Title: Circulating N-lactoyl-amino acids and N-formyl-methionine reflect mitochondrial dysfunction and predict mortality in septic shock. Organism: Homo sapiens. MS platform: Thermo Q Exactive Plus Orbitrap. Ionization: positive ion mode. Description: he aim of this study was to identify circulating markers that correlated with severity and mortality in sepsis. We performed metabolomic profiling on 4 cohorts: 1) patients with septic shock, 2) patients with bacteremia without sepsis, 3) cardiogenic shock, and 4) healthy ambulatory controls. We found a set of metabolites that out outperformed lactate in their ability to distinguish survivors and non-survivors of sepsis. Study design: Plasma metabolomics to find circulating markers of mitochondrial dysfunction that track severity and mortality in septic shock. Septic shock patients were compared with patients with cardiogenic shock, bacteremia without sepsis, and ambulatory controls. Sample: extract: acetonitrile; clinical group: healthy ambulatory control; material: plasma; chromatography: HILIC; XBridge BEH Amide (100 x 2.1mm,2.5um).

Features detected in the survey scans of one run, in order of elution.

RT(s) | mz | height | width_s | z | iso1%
276 | 350.121 | 1.5e5 | 16 | - | -
276 | 104.100 | 1.3e5 | 17 | - | -
276 | 104.115 | 1.1e5 | 6 | - | -
276 | 276.025 | 8.4e4 | 8 | - | -
278 | 118.071 | 5.8e5 | 5 | - | -
278 | 118.100 | 5.4e5 | 10 | - | -
278 | 301.066 | 4.0e5 | 5 | - | -
278 | 389.132 | 9.6e4 | 13 | - | -
278 | 367.150 | 9.2e4 | 10 | - | -
279 | 260.149 | 3.5e5 | 7 | - | -
279 | 275.196 | 1.6e5 | 5 | - | -
279 | 202.994 | 5.8e4 | 40 | - | -
279 | 82.053 | 4.1e4 | 13 | - | -
280 | 236.162 | 4.2e5 | 5 | - | -
280 | 317.207 | 3.9e5 | 6 | - | -
280 | 328.139 | 2.8e5 | 6 | - | -
280 | 334.159 | 2.1e5 | 8 | - | -
280 | 258.144 | 1.8e5 | 6 | - | -
280 | 118.789 | 1.6e5 | 6 | - | -
280 | 117.390 | 1.4e5 | 6 | - | -
280 | 294.214 | 1.2e5 | 5 | - | -
280 | 141.066 | 9.7e4 | 8 | - | -
280 | 143.082 | 7.6e4 | 19 | - | -
280 | 73.088 | 6.1e4 | 18 | - | -
281 | 182.058 | 1.6e5 | 6 | - | -
281 | 159.970 | 9.6e4 | 43 | - | -
281 | 87.046 | 5.6e4 | 16 | - | -
282 | 118.044 | 5.7e5 | 7 | - | -
282 | 190.107 | 1.9e5 | 6 | - | -
282 | 317.056 | 1.8e5 | 17 | - | -
282 | 628.353 | 1.7e5 | 4 | - | -
282 | 118.173 | 1.6e5 | 7 | - | -
282 | 356.141 | 1.1e5 | 15 | - | -
284 | 88.076 | 4.1e5 | 7 | - | -
284 | 156.077 | 2.3e5 | 19 | - | -
284 | 449.005 | 2.1e5 | 8 | - | -
284 | 638.052 | 2.1e5 | 7 | - | -
284 | 98.096 | 1.7e5 | 5 | - | -
284 | 260.053 | 5.8e4 | 5 | - | -
285 | 228.010 | 9.2e5 | 8 | 1 | 7
285 | 433.031 | 8.7e5 | 8 | 1 | 12
285 | 427.023 | 7.3e5 | 9 | - | -
285 | 244.079 | 4.6e5 | 11 | - | -
285 | 177.134 | 4.0e5 | 6 | - | -
285 | 148.114 | 3.1e5 | 11 | - | -
285 | 243.984 | 2.8e5 | 8 | - | -
285 | 258.108 | 2.6e5 | 4 | - | -
285 | 616.070 | 2.0e5 | 7 | - | -
285 | 843.074 | 2.0e5 | 7 | - | -
285 | 815.084 | 1.4e5 | 7 | - | -
285 | 299.067 | 9.2e4 | 5 | - | -
285 | 821.090 | 9.0e4 | 7 | - | -
285 | 859.047 | 5.2e4 | 6 | - | -
285 | 431.066 | 4.6e4 | 5 | - | -
286 | 799.110 | 7.2e5 | 7 | 1 | 28
286 | 179.005 | 5.8e5 | 6 | - | -
286 | 126.066 | 1.8e5 | 5 | - | -
286 | 107.049 | 1.8e5 | 6 | - | -
286 | 220.037 | 1.3e5 | 6 | - | -
286 | 116.107 | 1.2e5 | 6 | - | -
286 | 223.055 | 9.1e4 | 5 | - | -
286 | 77.038 | 7.0e4 | 6 | - | -
287 | 95.049 | 8.4e5 | 7 | - | -
287 | 286.128 | 5.6e5 | 6 | - | -
287 | 226.045 | 5.0e5 | 8 | 1 | 9
287 | 118.065 | 3.9e5 | 7 | - | -
287 | 104.119 | 3.2e5 | 7 | - | -
287 | 104.143 | 3.1e5 | 11 | - | -
287 | 121.065 | 2.9e5 | 5 | - | -
287 | 206.028 | 2.8e5 | 6 | - | -
287 | 183.078 | 2.7e5 | 7 | - | -
287 | 104.072 | 2.4e5 | 6 | - | -
287 | 104.113 | 2.0e5 | 11 | - | -
287 | 103.054 | 1.7e5 | 6 | - | -
287 | 311.074 | 1.6e5 | 5 | - | -
287 | 348.068 | 1.5e5 | 5 | - | -
287 | 134.060 | 1.4e5 | 5 | - | -
287 | 246.095 | 1.3e5 | 7 | - | -
287 | 387.102 | 1.0e5 | 5 | - | -
287 | 109.065 | 9.0e4 | 6 | - | -
287 | 636.086 | 8.4e4 | 6 | - | -
287 | 260.161 | 8.2e4 | 9 | - | -
287 | 139.988 | 7.6e4 | 16 | - | -
287 | 194.045 | 7.5e4 | 11 | - | -
287 | 164.071 | 5.7e4 | 7 | - | -
287 | 389.067 | 5.5e4 | 7 | - | -
287 | 222.002 | 4.9e4 | 6 | - | -
287 | 76.039 | 3.7e4 | 7 | - | -
288 | 307.026 | 7.0e5 | 8 | - | -
288 | 241.079 | 2.7e5 | 5 | - | -
288 | 349.073 | 2.5e5 | 7 | - | -
288 | 495.075 | 2.3e5 | 7 | - | -
288 | 306.030 | 1.8e5 | 8 | - | -
288 | 323.000 | 1.6e5 | 9 | - | -
288 | 494.079 | 1.6e5 | 7 | - | -
288 | 221.076 | 1.4e5 | 7 | - | -
288 | 185.005 | 1.2e5 | 7 | - | -
288 | 385.070 | 1.1e5 | 5 | - | -
288 | 197.053 | 8.8e4 | 5 | - | -
288 | 101.071 | 8.2e4 | 16 | - | -
288 | 216.027 | 7.6e4 | 8 | - | -
288 | 614.104 | 6.5e4 | 6 | - | -
289 | 391.102 | 8.0e5 | 7 | - | -
289 | 139.052 | 3.6e5 | 6 | - | -
289 | 407.076 | 2.5e5 | 7 | - | -
289 | 390.105 | 2.3e5 | 7 | - | -
289 | 245.948 | 1.6e5 | 9 | - | -
289 | 408.074 | 1.6e5 | 5 | - | -
289 | 181.046 | 1.2e5 | 6 | - | -
289 | 337.176 | 4.7e4 | 6 | - | -
291 | 136.043 | 7.5e5 | 7 | - | -
291 | 275.068 | 6.2e5 | 11 | 1 | 16
291 | 316.982 | 4.5e5 | 6 | - | -
291 | 295.001 | 3.0e5 | 5 | - | -
291 | 162.050 | 2.6e5 | 6 | - | -
291 | 169.058 | 2.2e5 | 5 | - | -
291 | 201.984 | 2.0e5 | 7 | - | -
291 | 209.073 | 1.9e5 | 6 | - | -
291 | 187.108 | 1.2e5 | 13 | - | -
291 | 477.213 | 9.7e4 | 13 | - | -
291 | 87.055 | 4.9e4 | 11 | - | -
292 | 188.103 | 9.5e5 | 6 | - | -
292 | 354.191 | 7.9e5 | 6 | 1 | 18
292 | 74.024 | 6.2e5 | 6 | - | -
292 | 118.130 | 5.0e5 | 6 | - | -
292 | 545.030 | 4.3e5 | 4 | - | -
292 | 98.035 | 3.7e5 | 7 | - | -
292 | 134.118 | 3.2e5 | 12 | - | -
292 | 118.101 | 3.2e5 | 8 | - | -
292 | 307.096 | 2.4e5 | 6 | - | -
292 | 234.027 | 2.3e5 | 7 | - | -
292 | 73.078 | 2.0e5 | 6 | - | -
292 | 400.028 | 1.8e5 | 8 | - | -
292 | 159.113 | 1.6e5 | 8 | - | -
292 | 118.789 | 1.3e5 | 6 | - | -
292 | 557.124 | 1.3e5 | 5 | - | -
292 | 236.022 | 1.1e5 | 5 | - | -
292 | 211.144 | 8.4e4 | 6 | - | -
292 | 237.087 | 7.8e4 | 11 | - | -
292 | 117.994 | 7.6e4 | 5 | - | -
292 | 115.051 | 7.5e4 | 14 | - | -
292 | 555.092 | 6.6e4 | 7 | - | -
292 | 159.064 | 6.5e4 | 8 | - | -
292 | 90.055 | 6.4e4 | 18 | - | -
292 | 121.094 | 6.3e4 | 5 | - | -
292 | 392.287 | 5.6e4 | 7 | - | -
292 | 758.569 | 5.5e4 | 7 | - | -
292 | 130.159 | 4.5e4 | 9 | - | -
293 | 493.130 | 1.1e6 | 6 | 1 | 15
293 | 618.145 | 6.0e5 | 5 | - | -
293 | 648.062 | 4.3e5 | 7 | 1 | 32
293 | 212.103 | 4.1e5 | 6 | - | -
293 | 315.127 | 3.3e5 | 7 | - | -
293 | 585.555 | 3.3e5 | 6 | 2 | 36
293 | 218.150 | 2.3e5 | 6 | - | -
293 | 147.076 | 2.1e5 | 11 | - | -
293 | 710.570 | 1.9e5 | 5 | 2 | 52
293 | 228.098 | 1.6e5 | 6 | - | -
293 | 283.082 | 1.3e5 | 6 | - | -
293 | 96.081 | 1.3e5 | 5 | - | -
293 | 765.141 | 1.1e5 | 5 | - | -
293 | 275.053 | 9.2e4 | 5 | - | -
293 | 533.111 | 9.0e4 | 5 | - | -
293 | 408.179 | 7.3e4 | 7 | - | -
293 | 113.071 | 5.9e4 | 11 | - | -
293 | 245.124 | 5.1e4 | 8 | - | -
293 | 222.097 | 4.4e4 | 11 | - | -
294 | 167.049 | 9.9e5 | 6 | - | -
294 | 254.139 | 9.0e5 | 9 | 1 | 12
294 | 127.021 | 8.3e5 | 6 | - | -
294 | 143.049 | 7.0e5 | 6 | - | -
294 | 286.092 | 5.4e5 | 5 | - | -
294 | 218.092 | 5.3e5 | 6 | - | -
294 | 501.066 | 5.1e5 | 6 | 1 | 13
294 | 130.050 | 4.6e5 | 6 | - | -
294 | 743.159 | 4.4e5 | 5 | - | -
294 | 376.051 | 4.1e5 | 6 | - | -
294 | 626.080 | 4.0e5 | 5 | - | -
294 | 127.019 | 3.4e5 | 6 | - | -
294 | 115.061 | 2.4e5 | 11 | - | -
294 | 751.094 | 1.6e5 | 5 | - | -
294 | 898.092 | 1.6e5 | 5 | - | -
294 | 140.071 | 1.5e5 | 6 | - | -
294 | 301.118 | 1.5e5 | 5 | - | -
294 | 835.583 | 1.2e5 | 5 | - | -
294 | 337.142 | 1.2e5 | 11 | - | -
294 | 820.623 | 1.0e5 | 5 | - | -
294 | 847.574 | 8.8e4 | 5 | - | -
294 | 523.548 | 8.3e4 | 5 | - | -
294 | 628.076 | 8.3e4 | 5 | - | -
294 | 120.102 | 7.0e4 | 9 | - | -
294 | 194.102 | 6.3e4 | 11 | - | -
294 | 145.061 | 6.1e4 | 12 | - | -
294 | 155.082 | 5.6e4 | 6 | - | -
294 | 374.181 | 4.7e4 | 5 | - | -
295 | 294.155 | 9.8e5 | 5 | 1 | 13
295 | 300.175 | 6.7e5 | 6 | - | -
295 | 253.032 | 2.7e5 | 5 | - | -
295 | 134.081 | 1.4e5 | 6 | - | -
295 | 103.050 | 1.1e5 | 14 | - | -
295 | 399.036 | 8.2e4 | 7 | - | -
295 | 722.559 | 6.2e4 | 5 | - | -
295 | 80.964 | 6.1e4 | 5 | - | -
297 | 239.091 | 4.9e5 | 9 | - | -
297 | 114.055 | 4.8e5 | 6 | - | -
297 | 273.018 | 3.7e5 | 9 | - | -
297 | 795.059 | 3.2e5 | 8 | - | -
297 | 184.091 | 3.1e5 | 6 | - | -
297 | 295.058 | 2.4e5 | 5 | - | -
297 | 163.978 | 2.3e5 | 9 | - | -
297 | 381.105 | 2.3e5 | 11 | - | -
297 | 86.060 | 2.2e5 | 7 | - | -
297 | 132.066 | 2.1e5 | 6 | - | -
297 | 652.338 | 1.8e5 | 5 | - | -
297 | 397.079 | 1.4e5 | 6 | - | -
297 | 797.055 | 1.3e5 | 7 | - | -
297 | 202.144 | 1.3e5 | 5 | - | -
297 | 146.980 | 8.9e4 | 9 | - | -
297 | 254.161 | 8.1e4 | 11 | - | -
297 | 671.043 | 7.3e4 | 6 | - | -
297 | 144.066 | 6.1e4 | 13 | - | -
297 | 95.024 | 5.1e4 | 6 | - | -
298 | 199.001 | 1.0e6 | 59 | - | -
298 | 316.137 | 7.5e5 | 6 | 1 | 17
298 | 420.015 | 6.5e5 | 9 | - | -
298 | 322.157 | 5.0e5 | 7 | - | -
298 | 208.140 | 3.9e5 | 6 | - | -
298 | 180.102 | 3.4e5 | 5 | - | -
298 | 244.111 | 2.7e5 | 6 | - | -
298 | 567.012 | 2.2e5 | 4 | - | -
298 | 170.042 | 2.1e5 | 6 | - | -
298 | 817.041 | 1.4e5 | 5 | - | -
298 | 210.160 | 1.4e5 | 5 | - | -
298 | 192.069 | 1.3e5 | 8 | - | -
298 | 174.113 | 1.2e5 | 12 | - | -
298 | 230.133 | 1.2e5 | 17 | - | -
298 | 338.131 | 9.6e4 | 6 | - | -
298 | 124.076 | 8.2e4 | 6 | - | -
298 | 195.088 | 6.9e4 | 50 | - | -
299 | 205.121 | 8.3e5 | 6 | - | -
299 | 196.023 | 7.4e5 | 7 | - | -
299 | 608.312 | 6.9e5 | 5 | 1 | 24
299 | 206.136 | 6.9e5 | 6 | - | -
299 | 145.050 | 5.3e5 | 5 | - | -
299 | 441.997 | 3.7e5 | 8 | - | -
299 | 185.960 | 3.4e5 | 6 | - | -
299 | 104.992 | 3.1e5 | 9 | - | -
299 | 139.059 | 2.6e5 | 7 | - | -
299 | 100.076 | 2.5e5 | 11 | - | -
299 | 167.031 | 2.4e5 | 7 | - | -
299 | 224.113 | 2.3e5 | 17 | - | -
299 | 100.112 | 2.2e5 | 8 | - | -
299 | 86.032 | 1.8e5 | 5 | - | -
299 | 350.049 | 1.1e5 | 9 | - | -
299 | 221.076 | 1.0e5 | 6 | - | -
299 | 147.121 | 1.0e5 | 5 | - | -
299 | 402.097 | 7.6e4 | 5 | - | -
299 | 103.131 | 5.9e4 | 5 | - | -
299 | 180.045 | 5.6e4 | 5 | - | -
300 | 252.115 | 7.5e5 | 6 | - | -
300 | 188.176 | 3.3e5 | 33 | - | -
300 | 463.979 | 3.1e5 | 7 | - | -
300 | 273.131 | 1.7e5 | 5 | - | -
300 | 230.152 | 1.7e5 | 5 | - | -
301 | 160.034 | 8.5e5 | 4 | - | -
301 | 228.087 | 8.4e5 | 5 | - | -
301 | 316.982 | 6.5e5 | 7 | - | -
301 | 197.090 | 3.7e5 | 6 | - | -
301 | 168.063 | 3.7e5 | 5 | - | -
301 | 116.090 | 3.2e5 | 8 | - | -
301 | 241.085 | 2.8e5 | 5 | - | -
301 | 152.068 | 2.0e5 | 4 | - | -
301 | 95.060 | 1.7e5 | 6 | - | -
301 | 610.975 | 1.6e5 | 6 | - | -
301 | 413.096 | 1.6e5 | 10 | - | -
301 | 419.103 | 1.5e5 | 8 | - | -
301 | 572.235 | 6.6e4 | 15 | - | -
302 | 200.035 | 9.7e5 | 6 | - | -
302 | 231.134 | 9.6e5 | 5 | - | -
302 | 233.063 | 8.9e5 | 7 | - | -
302 | 160.037 | 6.7e5 | 6 | - | -
302 | 175.108 | 6.2e5 | 7 | - | -
302 | 208.094 | 5.5e5 | 5 | 1 | 15
302 | 211.069 | 4.4e5 | 5 | - | -
302 | 388.082 | 4.1e5 | 6 | - | -
302 | 359.124 | 3.9e5 | 15 | - | -
302 | 295.000 | 3.7e5 | 9 | - | -
302 | 199.069 | 3.4e5 | 5 | - | -
302 | 209.060 | 3.4e5 | 13 | - | -
302 | 204.030 | 3.2e5 | 6 | - | -
302 | 131.082 | 3.1e5 | 6 | - | -
302 | 162.113 | 2.9e5 | 6 | - | -
302 | 430.161 | 2.5e5 | 6 | - | -
302 | 134.092 | 2.5e5 | 6 | - | -
302 | 226.069 | 2.3e5 | 3 | - | -
302 | 167.074 | 2.2e5 | 9 | - | -
302 | 564.285 | 2.2e5 | 5 | - | -
302 | 501.198 | 1.6e5 | 19 | - | -
302 | 386.124 | 1.2e5 | 19 | - | -
302 | 171.982 | 9.8e4 | 13 | - | -
302 | 289.071 | 8.5e4 | 25 | - | -
302 | 199.181 | 6.8e4 | 27 | - | -
304 | 176.128 | 1.0e6 | 6 | - | -
304 | 523.048 | 5.9e5 | 5 | - | -
304 | 403.142 | 4.8e5 | 15 | - | -
304 | 209.081 | 4.5e5 | 13 | - | -
304 | 157.097 | 4.3e5 | 8 | - | -
304 | 158.092 | 3.1e5 | 6 | - | -
304 | 98.060 | 2.1e5 | 9 | - | -
304 | 219.048 | 1.7e5 | 6 | - | -
304 | 330.098 | 1.5e5 | 9 | - | -
304 | 99.067 | 1.3e5 | 9 | - | -
304 | 189.030 | 1.3e5 | 7 | - | -
304 | 309.036 | 1.2e5 | 5 | - | -
304 | 71.062 | 1.0e5 | 6 | - | -
304 | 220.030 | 9.9e4 | 19 | - | -
304 | 419.116 | 6.4e4 | 9 | - | -
305 | 398.033 | 8.6e5 | 5 | - | -
305 | 391.102 | 7.6e5 | 16 | 1 | 15
305 | 251.036 | 6.1e5 | 6 | - | -
305 | 145.097 | 5.9e5 | 7 | - | -
305 | 230.113 | 5.2e5 | 5 | - | -
305 | 124.043 | 4.5e5 | 8 | - | -
305 | 390.106 | 2.5e5 | 15 | - | -
305 | 648.335 | 2.1e5 | 5 | - | -
305 | 288.086 | 1.7e5 | 10 | - | -
305 | 219.019 | 1.2e5 | 9 | - | -
305 | 364.000 | 7.4e4 | 5 | - | -
305 | 87.055 | 6.5e4 | 10 | - | -
306 | 395.156 | 1.1e6 | 8 | - | -
306 | 170.079 | 9.5e5 | 6 | - | -
306 | 136.076 | 8.8e5 | 10 | 1 | 9
306 | 165.055 | 8.4e5 | 12 | - | -
306 | 118.123 | 7.9e5 | 10 | - | -
306 | 182.048 | 5.7e5 | 9 | - | -
306 | 116.056 | 5.4e5 | 8 | - | -
306 | 197.053 | 2.9e5 | 7 | - | -
306 | 294.155 | 2.8e5 | 10 | - | -
306 | 174.124 | 2.1e5 | 8 | - | -
306 | 88.039 | 2.1e5 | 12 | - | -
306 | 139.988 | 1.9e5 | 10 | - | -
306 | 362.005 | 1.7e5 | 3 | - | -
306 | 239.092 | 1.5e5 | 7 | - | -
306 | 245.150 | 1.5e5 | 22 | - | -
306 | 169.058 | 1.4e5 | 8 | - | -
306 | 359.135 | 1.4e5 | 13 | - | -
306 | 305.083 | 1.2e5 | 10 | - | -
306 | 103.050 | 1.2e5 | 6 | - | -
306 | 184.047 | 1.0e5 | 8 | - | -
306 | 263.056 | 9.9e4 | 7 | - | -
306 | 222.968 | 7.7e4 | 6 | - | -
307 | 380.207 | 5.7e5 | 5 | - | -
307 | 161.129 | 3.8e5 | 16 | - | -
307 | 174.087 | 3.6e5 | 20 | - | -
307 | 243.095 | 3.3e5 | 7 | - | -
307 | 249.096 | 3.1e5 | 12 | - | -
307 | 396.126 | 3.0e5 | 16 | - | -
307 | 227.083 | 2.9e5 | 8 | - | -
307 | 221.063 | 2.8e5 | 14 | - | -
307 | 509.163 | 2.7e5 | 5 | - | -
307 | 261.088 | 2.3e5 | 15 | - | -
307 | 112.051 | 2.1e5 | 5 | - | -
307 | 142.069 | 1.8e5 | 3 | - | -
307 | 388.133 | 1.8e5 | 12 | - | -
307 | 504.207 | 1.7e5 | 3 | - | -
307 | 402.146 | 1.5e5 | 13 | - | -
307 | 221.025 | 1.2e5 | 17 | - | -
307 | 204.113 | 1.1e5 | 6 | - | -
307 | 411.162 | 1.0e5 | 5 | - | -
307 | 227.045 | 1.0e5 | 14 | - | -
307 | 224.044 | 9.2e4 | 13 | - | -
307 | 175.119 | 9.2e4 | 29 | - | -
307 | 95.049 | 9.2e4 | 9 | - | -
307 | 205.030 | 5.4e4 | 7 | - | -
308 | 198.088 | 1.0e6 | 5 | - | -
308 | 204.087 | 7.2e5 | 5 | - | -
308 | 306.048 | 5.7e5 | 5 | - | -
308 | 119.016 | 5.3e5 | 9 | - | -
308 | 147.077 | 4.3e5 | 18 | - | -
308 | 130.050 | 3.6e5 | 18 | - | -
308 | 150.077 | 3.6e5 | 5 | - | -
308 | 123.044 | 2.9e5 | 10 | - | -
308 | 241.129 | 2.7e5 | 6 | - | -
308 | 205.097 | 2.5e5 | 16 | - | -
308 | 221.113 | 2.5e5 | 5 | - | -
308 | 217.118 | 2.2e5 | 16 | - | -
308 | 186.076 | 2.0e5 | 5 | - | -
308 | 178.086 | 1.9e5 | 5 | - | -
308 | 133.032 | 1.7e5 | 10 | - | -
308 | 119.049 | 1.5e5 | 8 | - | -
308 | 126.055 | 1.4e5 | 9 | - | -
308 | 133.061 | 1.1e5 | 7 | - | -
308 | 386.146 | 9.9e4 | 7 | - | -
308 | 187.079 | 9.6e4 | 10 | - | -
308 | 303.070 | 9.2e4 | 6 | - | -
308 | 192.087 | 9.2e4 | 7 | - | -
308 | 176.953 | 8.5e4 | 9 | - | -
308 | 123.055 | 8.5e4 | 7 | - | -
308 | 560.141 | 8.4e4 | 6 | - | -
308 | 183.549 | 7.1e4 | 8 | - | -
